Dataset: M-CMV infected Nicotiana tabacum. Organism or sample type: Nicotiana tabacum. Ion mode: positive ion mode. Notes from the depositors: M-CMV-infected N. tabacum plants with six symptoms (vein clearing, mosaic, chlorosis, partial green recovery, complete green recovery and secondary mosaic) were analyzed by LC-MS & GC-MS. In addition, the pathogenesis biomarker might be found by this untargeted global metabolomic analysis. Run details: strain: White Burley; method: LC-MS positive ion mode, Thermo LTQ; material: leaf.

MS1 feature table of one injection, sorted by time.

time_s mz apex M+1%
335 865.5 1.9e4 -
335 626.2 1.8e4 -
335 684.8 1.7e4 -
335 716.4 1.4e4 -
335 336.5 1.3e4 -
335 599.7 1.2e4 -
335 464.0 8.8e3 -
335 891.9 2.8e4 73
335 977.7 2.2e4 -
335 861.0 1.8e4 -
335 858.8 1.7e4 -
335 719.8 1.5e4 -
335 381.4 1.1e4 -
335 943.4 9.8e3 -
335 444.8 9.5e3 -
336 910.0 5.0e4 86
336 329.5 4.1e4 -
336 159.0 3.2e4 -
336 299.4 2.5e4 -
336 950.7 1.5e4 -
336 926.2 1.5e4 -
336 738.9 1.4e4 -
336 979.9 1.4e4 -
336 948.8 1.2e4 -
336 647.8 1.2e4 -
336 363.1 1.0e4 -
336 816.7 1.0e4 -
336 788.8 9.8e3 -
336 741.8 8.9e3 -
336 759.3 4.9e4 -
336 880.9 4.8e4 -
336 337.5 4.7e4 -
336 760.3 4.2e4 58
336 862.5 3.5e4 -
336 915.9 3.3e4 -
336 315.4 2.6e4 -
336 859.8 2.0e4 -
336 644.6 2.0e4 -
336 717.6 1.9e4 -
336 645.7 1.8e4 -
336 841.9 1.7e4 -
336 736.9 1.6e4 -
336 729.1 1.5e4 -
336 740.0 1.2e4 -
336 413.5 9.9e3 -
336 999.4 9.9e3 -
336 397.5 8.6e3 -
337 885.8 4.7e4 -
337 874.9 4.6e4 -
337 628.1 4.0e4 41
337 907.8 3.8e4 -
337 914.6 3.4e4 -
337 863.6 3.3e4 -
337 928.0 3.3e4 -
337 929.7 2.9e4 -
337 937.0 2.7e4 -
337 882.6 2.5e4 -
337 868.9 2.3e4 38
337 839.8 2.0e4 -
337 600.6 2.0e4 -
337 730.7 1.9e4 -
337 313.4 1.9e4 -
337 976.7 1.8e4 -
337 686.9 1.7e4 -
337 605.8 1.7e4 -
337 626.7 1.7e4 -
337 921.9 1.7e4 -
337 939.8 1.6e4 -
337 981.4 1.6e4 -
337 919.9 1.5e4 82
337 388.6 1.5e4 -
337 791.6 1.4e4 -
337 893.1 1.4e4 -
337 968.7 1.3e4 -
337 825.7 1.3e4 82
337 536.4 1.3e4 -
337 982.8 1.2e4 -
337 645.3 1.1e4 -
337 997.5 1.1e4 -
337 984.9 1.0e4 -
337 666.6 1.0e4 -
337 327.4 9.7e3 -
337 630.9 9.4e3 -
337 551.6 9.2e3 -
337 779.7 8.7e3 -
337 352.5 8.7e3 -
337 849.9 4.8e4 65
337 900.9 4.0e4 -
337 308.2 3.3e4 -
337 835.0 3.0e4 -
337 851.8 3.0e4 -
337 346.2 2.7e4 -
337 865.9 2.5e4 74
337 926.8 2.3e4 -
337 978.7 1.8e4 -
337 286.9 1.7e4 -
337 385.4 1.4e4 -
337 727.8 1.4e4 -
337 631.7 1.4e4 -
337 468.5 1.4e4 -
